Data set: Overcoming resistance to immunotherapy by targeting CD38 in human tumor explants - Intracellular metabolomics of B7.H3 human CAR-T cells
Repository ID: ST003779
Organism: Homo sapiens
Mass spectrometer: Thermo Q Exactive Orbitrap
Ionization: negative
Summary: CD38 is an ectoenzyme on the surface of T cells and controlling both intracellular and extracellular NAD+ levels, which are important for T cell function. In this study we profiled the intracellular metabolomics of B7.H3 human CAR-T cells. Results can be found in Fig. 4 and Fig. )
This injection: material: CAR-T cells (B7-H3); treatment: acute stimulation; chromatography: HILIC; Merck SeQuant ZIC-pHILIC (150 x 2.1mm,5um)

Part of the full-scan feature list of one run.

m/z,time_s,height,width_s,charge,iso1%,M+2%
197.045,436,3.1e5,10,-,-,-
228.931,436,2.9e5,46,-,-,-
216.090,436,2.6e5,10,-,-,-
210.077,436,2.4e5,10,-,-,-
176.020,436,2.0e5,50,-,-,-
353.036,436,2.0e5,8,-,-,-
319.067,437,1.1e6,13,1,12,-
99.008,437,9.3e5,25,-,-,-
88.004,437,4.7e5,16,-,-,-
241.046,437,3.0e5,15,-,-,-
439.089,437,2.6e5,13,-,-,-
223.024,437,1.8e5,14,-,-,-
125.900,437,1.7e5,16,-,-,-
196.025,438,1.7e5,25,-,-,-
86.025,439,1.1e6,14,-,-,-
284.041,439,7.3e5,13,-,-,-
145.050,440,2.9e5,9,-,-,-
391.088,440,2.5e5,31,-,-,-
187.097,440,2.2e5,16,-,-,-
213.051,440,2.2e5,14,-,-,-
171.041,440,1.6e5,22,-,-,-
126.905,442,6.7e5,9,-,-,-
113.996,442,5.8e5,10,-,-,-
203.056,442,4.4e5,14,-,-,-
361.077,442,4.4e5,28,1,18,-
130.998,442,3.7e5,14,-,-,-
425.057,442,2.8e5,12,-,-,-
85.029,443,5.7e5,25,-,-,-
188.939,443,1.6e5,37,-,-,-
293.996,444,6.4e5,13,-,-,-
391.032,444,6.4e5,9,1,12,-
100.040,444,3.3e5,27,-,-,-
251.003,444,2.0e5,12,-,-,-
390.036,445,1.6e5,10,-,-,-
371.974,446,6.7e5,14,-,-,-
107.036,446,5.1e5,7,-,-,-
447.089,447,1.1e6,10,1,21,-
228.051,447,8.8e5,15,1,9,-
455.074,447,4.4e5,9,1,19,-
379.122,447,3.1e5,19,-,-,-
450.947,447,2.5e5,13,-,-,-
163.051,447,1.9e5,22,-,-,-
243.014,447,1.7e5,23,-,-,-
201.088,449,1.4e6,22,1,9,-
303.035,449,9.4e5,30,-,-,-
225.051,449,4.2e5,14,-,-,-
277.044,449,3.0e5,14,-,-,-
460.077,449,2.2e5,20,-,-,-
298.913,449,2.2e5,27,-,-,-
359.035,449,1.8e5,12,-,-,-
201.004,450,5.8e5,10,-,-,-
182.045,450,3.0e5,32,-,-,-
569.107,450,2.5e5,9,-,-,-
102.056,450,1.9e5,47,-,-,-
181.061,451,4.0e5,15,-,-,-
200.056,451,1.8e5,15,-,-,-
437.013,451,1.5e5,13,-,-,-
162.960,452,4.0e5,71,-,-,-
265.056,452,3.8e5,23,-,-,-
134.072,452,2.2e5,13,-,-,-
524.119,452,2.0e5,9,-,-,-
197.957,452,1.8e5,74,-,-,-
193.061,452,1.7e5,17,-,-,-
334.896,452,1.5e5,22,-,-,-
182.093,453,1.1e6,14,1,9,-
150.067,453,9.2e5,15,-,-,-
461.074,453,8.0e5,24,1,20,-
525.116,453,7.7e5,10,1,21,-
287.057,453,7.1e5,23,-,-,-
183.041,453,6.7e5,60,-,-,-
575.106,453,4.0e5,13,1,29,-
180.077,453,2.7e5,14,-,-,-
276.044,453,2.5e5,28,-,-,-
349.077,453,2.3e5,42,-,-,-
286.061,453,1.8e5,10,-,-,-
204.075,453,1.7e5,14,-,-,-
469.083,454,3.3e5,20,-,-,-
111.056,454,1.7e5,61,-,-,-
520.989,454,1.6e5,20,-,-,-
443.012,456,1.3e6,22,1,20,-
152.083,456,6.0e5,15,-,-,-
453.088,456,5.7e5,16,1,20,-
113.024,456,5.4e5,22,-,-,-
364.039,456,5.1e5,20,-,-,-
442.016,456,3.8e5,19,-,-,-
159.030,456,2.9e5,14,-,-,-
151.061,456,2.9e5,12,-,-,-
254.078,456,2.6e5,21,-,-,-
531.115,457,1.0e6,12,1,29,8
141.019,457,8.6e5,47,-,-,-
212.075,457,7.0e5,12,-,-,-
260.053,457,5.5e5,17,-,-,-
185.056,457,5.4e5,21,-,-,-
185.009,457,3.3e5,25,-,-,-
202.048,457,3.0e5,10,-,-,-
530.119,457,2.7e5,12,-,-,-
181.014,457,2.6e5,50,-,-,-
291.072,457,2.5e5,16,-,-,-
487.093,457,2.3e5,16,-,-,-
573.115,457,2.1e5,12,-,-,-
207.029,457,1.5e5,43,-,-,-
193.011,457,1.5e5,15,-,-,-
189.090,458,9.0e5,10,-,-,-
369.074,458,4.1e5,10,1,24,-
352.088,458,3.2e5,37,-,-,-
301.067,459,8.6e5,17,1,12,14
154.947,459,7.6e5,73,-,-,-
169.014,459,6.7e5,28,-,-,-
153.019,459,5.9e5,30,-,-,-
123.902,459,5.0e5,56,-,-,-
183.029,459,3.6e5,49,-,-,-
121.040,459,3.0e5,17,-,-,-
173.957,459,2.7e5,64,-,-,-
225.040,459,2.4e5,50,-,-,-
204.087,459,1.9e5,20,-,-,-
252.068,459,1.8e5,12,-,-,-
135.045,459,1.6e5,29,-,-,-
195.029,459,1.5e5,74,-,-,-
374.077,460,1.4e6,9,-,-,-
142.014,460,1.3e6,24,-,-,-
207.996,460,4.4e5,13,-,-,-
139.051,460,4.1e5,20,-,-,-
476.104,460,4.0e5,12,-,-,-
163.112,460,3.9e5,76,-,-,-
258.061,460,3.5e5,25,-,-,-
419.063,460,2.8e5,14,-,-,-
388.000,460,2.7e5,13,-,-,-
297.046,460,2.5e5,10,-,-,-
187.072,460,2.4e5,14,-,-,-
391.068,460,2.3e5,12,-,-,-
155.035,460,1.7e5,58,-,-,-
287.969,460,1.7e5,12,-,-,-
135.945,460,1.6e5,57,-,-,-
186.040,460,1.5e5,29,-,-,-
406.062,461,1.1e6,14,1,20,-
304.980,461,9.7e5,12,1,10,-
302.051,461,6.3e5,19,-,-,-
106.022,461,5.1e5,13,-,-,-
429.078,461,4.8e5,12,1,35,-
258.920,461,4.6e5,70,-,-,-
232.050,461,4.0e5,8,-,-,-
320.043,461,2.0e5,15,-,-,-
253.001,461,2.0e5,10,-,-,-
131.015,461,1.8e5,10,-,-,-
277.036,461,1.6e5,13,-,-,-
288.966,461,1.6e5,9,-,-,-
194.905,462,7.0e5,20,-,-,-
305.032,462,6.9e5,14,-,-,-
328.048,462,4.7e5,10,-,-,-
285.973,462,4.4e5,13,-,-,-
249.042,462,2.7e5,13,-,-,-
254.034,462,1.8e5,10,-,-,-
215.067,464,1.1e6,19,1,9,-
278.068,464,1.1e6,9,1,10,-
170.046,464,7.1e5,16,-,-,-
248.077,464,4.2e5,58,-,-,-
143.072,464,3.4e5,29,-,-,-
364.947,464,2.9e5,14,-,-,-
345.082,464,2.8e5,16,-,-,-
277.072,464,2.7e5,9,-,-,-
420.144,464,2.1e5,29,-,-,-
303.984,464,2.0e5,14,-,-,-
304.036,464,1.7e5,13,-,-,-
189.004,465,6.0e5,46,-,-,-
404.046,465,2.3e5,12,-,-,-
291.083,465,2.3e5,29,-,-,-
139.975,465,1.7e5,72,-,-,-
474.086,465,1.6e5,15,-,-,-
438.093,465,1.6e5,15,-,-,-
304.047,466,1.1e6,10,-,-,-
405.078,466,5.2e5,10,1,22,-
197.009,466,2.7e5,52,-,-,-
273.025,466,2.5e5,39,-,-,-
283.057,466,2.3e5,19,-,-,-
229.046,466,1.6e5,21,-,-,-
286.056,467,1.1e6,15,-,-,-
206.030,467,4.6e5,24,-,-,-
387.056,467,3.5e5,29,-,-,-
165.019,467,3.3e5,81,-,-,-
303.051,467,3.0e5,13,-,-,-
122.975,467,2.3e5,34,-,-,-
293.013,467,1.9e5,29,-,-,-
460.090,467,1.7e5,14,-,-,-
477.099,467,1.7e5,10,-,-,-
231.062,468,7.8e5,30,1,12,-
235.045,468,4.1e5,21,-,-,-
390.981,469,3.0e5,54,-,-,-
170.996,471,8.6e5,13,-,-,-
294.009,471,6.6e5,29,-,-,-
439.089,471,4.9e5,20,-,-,-
127.999,471,3.7e5,46,-,-,-
425.057,471,3.4e5,12,-,-,-
365.072,471,2.2e5,21,-,-,-
313.004,471,2.0e5,45,-,-,-
382.062,472,1.2e6,27,1,16,-
364.000,472,8.4e5,25,-,-,-
162.040,472,6.6e5,37,-,-,-
222.098,472,3.6e5,10,-,-,-
127.040,472,2.8e5,16,-,-,-
386.073,472,1.7e5,21,-,-,-
337.004,472,1.6e5,12,-,-,-
289.960,472,1.6e5,25,-,-,-
364.052,473,6.0e5,16,1,14,-
229.035,473,5.1e5,21,-,-,-
103.999,473,4.7e5,72,-,-,-
209.030,473,4.1e5,46,-,-,-
213.051,473,3.5e5,22,-,-,-
390.048,473,2.6e5,30,-,-,-
414.981,473,2.4e5,15,-,-,-
441.978,473,2.1e5,22,-,-,-
125.900,473,1.8e5,19,-,-,-
191.039,474,1.2e6,29,-,-,-
468.103,474,9.2e5,15,-,-,-
293.068,474,6.8e5,13,-,-,-
371.986,474,5.8e5,29,-,-,-
377.072,474,4.5e5,19,-,-,-
573.074,474,4.0e5,15,1,30,-
571.075,474,3.4e5,17,-,-,-
572.078,474,2.9e5,16,-,-,-
427.035,474,2.2e5,28,-,-,-
290.051,474,2.1e5,20,-,-,-
139.003,474,1.6e5,35,-,-,-
449.110,474,1.5e5,13,-,-,-
323.062,475,1.3e6,34,1,12,-
87.020,475,1.9e5,15,-,-,-
100.985,476,1.4e6,76,-,-,-
317.051,476,1.0e6,20,1,14,-
122.967,476,4.0e5,8,-,-,-
80.012,476,3.6e5,75,-,-,-
262.056,476,3.0e5,29,-,-,-
245.043,476,2.8e5,20,-,-,-
166.957,476,1.5e5,5,-,-,-
151.996,478,1.2e6,31,-,-,-
322.077,478,4.4e5,21,-,-,-
157.014,478,3.1e5,17,-,-,-
294.070,478,2.5e5,20,-,-,-
191.989,478,2.3e5,32,-,-,-
419.034,478,1.8e5,27,-,-,-
282.033,478,1.5e5,13,-,-,-
257.030,479,8.7e5,16,1,10,-
91.022,479,5.0e5,80,-,-,-
379.068,479,4.7e5,21,-,-,-
370.099,479,4.1e5,15,-,-,-
616.087,479,3.7e5,25,-,-,-
126.998,479,3.6e5,13,-,-,-
305.000,479,3.1e5,28,-,-,-
170.985,479,2.9e5,8,-,-,-
405.031,479,2.7e5,13,-,-,-
216.051,479,2.7e5,46,-,-,-
219.175,479,2.7e5,79,-,-,-
485.112,479,2.5e5,13,-,-,-
275.998,479,1.9e5,28,-,-,-
370.990,479,1.9e5,21,-,-,-
167.970,479,1.9e5,30,-,-,-
348.074,479,1.7e5,14,-,-,-
283.029,480,5.9e5,14,-,-,-
234.061,480,3.4e5,28,-,-,-
192.039,480,2.2e5,27,-,-,-
493.099,480,2.1e5,15,-,-,-
360.010,480,1.7e5,9,-,-,-
405.067,480,1.6e5,25,-,-,-
200.104,481,9.1e5,21,1,11,-
361.006,481,8.7e5,16,1,13,-
378.085,481,4.3e5,15,-,-,-
170.986,481,3.7e5,16,-,-,-
367.105,481,3.1e5,12,-,-,-
463.131,481,1.6e5,19,-,-,-
228.099,481,1.6e5,20,-,-,-
144.030,482,4.7e5,29,-,-,-
404.064,482,2.8e5,29,-,-,-
179.056,482,2.1e5,21,-,-,-
323.078,482,1.9e5,15,-,-,-
363.020,483,1.0e6,16,1,15,-
336.898,483,2.2e5,63,1,33,-
352.105,483,1.8e5,8,-,-,-
173.093,483,1.5e5,13,-,-,-
164.056,484,5.4e5,15,-,-,-
127.007,484,3.8e5,15,-,-,-
417.010,484,2.6e5,23,-,-,-
399.089,484,2.0e5,19,-,-,-
153.067,486,1.5e6,10,-,-,-
255.062,486,1.3e6,13,1,16,-
293.051,486,1.3e6,23,1,12,-
409.025,486,1.3e6,24,1,14,-
123.056,486,1.1e6,12,-,-,-
183.077,486,9.3e5,19,1,9,-
88.004,486,8.4e5,22,-,-,-
131.018,486,5.9e5,29,-,-,-
171.041,486,4.4e5,13,-,-,-
127.008,486,4.3e5,15,-,-,-
171.001,486,3.5e5,15,-,-,-
332.051,486,2.3e5,10,-,-,-
364.069,486,1.9e5,20,-,-,-
276.072,486,1.9e5,53,-,-,-
158.046,486,1.9e5,59,-,-,-
504.079,486,1.6e5,23,-,-,-
416.014,486,1.6e5,20,-,-,-
415.051,487,1.5e5,14,-,-,-
389.073,488,4.5e5,22,-,-,-
160.025,488,3.5e5,58,-,-,-
408.028,488,3.0e5,25,-,-,-
217.082,488,1.6e5,17,-,-,-
218.030,489,5.8e5,39,-,-,-
487.002,489,4.8e5,24,1,22,-
319.067,489,3.9e5,21,-,-,-
250.986,489,2.4e5,13,-,-,-
354.960,489,1.9e5,14,-,-,-
172.001,489,1.8e5,12,-,-,-
331.047,490,1.3e6,28,-,-,-
243.050,490,9.3e5,20,1,9,-
320.062,490,7.4e5,14,1,13,-
319.078,490,6.9e5,31,-,-,-
243.061,490,3.0e5,14,-,-,-
386.034,490,2.7e5,12,-,-,-
273.061,490,2.3e5,22,-,-,-
336.074,491,1.2e6,10,1,10,-
313.020,491,7.6e5,23,1,14,-
350.077,491,4.7e5,10,-,-,-
458.041,491,2.3e5,7,-,-,-
204.014,491,2.0e5,17,-,-,-
290.033,491,1.8e5,14,-,-,-
239.067,491,1.6e5,12,-,-,-
361.057,493,5.8e5,10,-,-,-
290.087,493,4.7e5,14,-,-,-
335.077,493,2.8e5,10,-,-,-
407.083,493,2.0e5,15,-,-,-
349.058,493,1.6e5,12,-,-,-
372.078,493,1.5e5,5,-,-,-
376.049,494,5.2e5,12,-,-,-
380.063,494,4.0e5,12,-,-,-
204.998,494,2.4e5,15,-,-,-
433.079,494,2.3e5,12,-,-,-
431.046,494,1.7e5,30,-,-,-
439.967,494,1.6e5,10,-,-,-
355.051,495,1.1e6,14,-,-,-
600.074,495,3.5e5,10,-,-,-
164.038,495,3.5e5,10,-,-,-
375.056,495,3.2e5,16,-,-,-
336.989,495,2.4e5,12,-,-,-
242.960,495,2.0e5,68,-,-,-
414.967,495,1.6e5,13,-,-,-
359.023,496,5.0e5,10,-,-,-
116.959,496,1.7e5,72,-,-,-
76.970,497,1.3e6,82,-,-,-
170.052,497,7.0e5,10,-,-,-
116.983,497,6.7e5,17,-,-,-
440.963,497,6.3e5,14,1,22,-
343.979,497,4.8e5,13,-,-,-
351.037,497,4.3e5,14,-,-,-
361.990,497,4.2e5,12,-,-,-
422.952,497,3.5e5,12,-,-,-
372.072,497,3.2e5,7,-,-,-
353.036,497,2.6e5,13,-,-,-
374.053,497,2.3e5,10,-,-,-
413.019,497,2.1e5,8,-,-,-
518.940,497,2.0e5,13,-,-,-
378.048,497,1.9e5,13,-,-,-
364.983,497,1.6e5,10,-,-,-
294.082,498,6.8e5,10,-,-,-
344.030,498,6.4e5,13,-,-,-
477.068,498,5.2e5,13,-,-,-
362.041,498,4.7e5,14,-,-,-
428.094,498,4.2e5,22,-,-,-
182.964,498,3.8e5,72,-,-,-
321.027,498,2.0e5,13,-,-,-
322.077,498,2.0e5,9,-,-,-
93.034,498,2.0e5,65,-,-,-
365.083,500,1.3e6,8,1,19,-
353.089,500,8.9e5,7,1,15,-
157.061,500,1.8e5,6,-,-,-
128.983,501,1.1e6,22,-,-,-
245.077,501,3.6e5,13,-,-,-
333.027,501,2.6e5,9,-,-,-
323.042,501,2.5e5,7,-,-,-
127.975,501,2.0e5,17,-,-,-
167.021,501,1.9e5,10,-,-,-
184.961,501,1.7e5,56,-,-,-
270.945,501,1.6e5,5,-,-,-
272.021,501,1.6e5,13,-,-,-
144.975,501,1.5e5,15,-,-,-
154.998,502,8.0e5,27,-,-,-
332.042,502,4.2e5,7,-,-,-
247.062,502,4.0e5,10,-,-,-
185.056,502,3.9e5,7,-,-,-
345.074,502,3.9e5,6,-,-,-
231.031,502,2.4e5,6,-,-,-
431.030,502,2.2e5,13,-,-,-
80.965,502,2.2e5,71,-,-,-
346.991,503,3.6e5,5,-,-,-
100.988,503,2.8e5,23,-,-,-
163.015,503,2.6e5,12,-,-,-
355.105,503,1.9e5,8,-,-,-
369.013,504,8.4e5,13,-,-,-
293.068,504,7.1e5,15,-,-,-
385.025,504,3.3e5,14,-,-,-
279.072,504,1.8e5,13,-,-,-
212.056,505,1.1e6,14,-,-,-
157.011,505,9.4e5,8,-,-,-
134.987,505,4.0e5,7,-,-,-
537.067,505,3.4e5,5,-,-,-
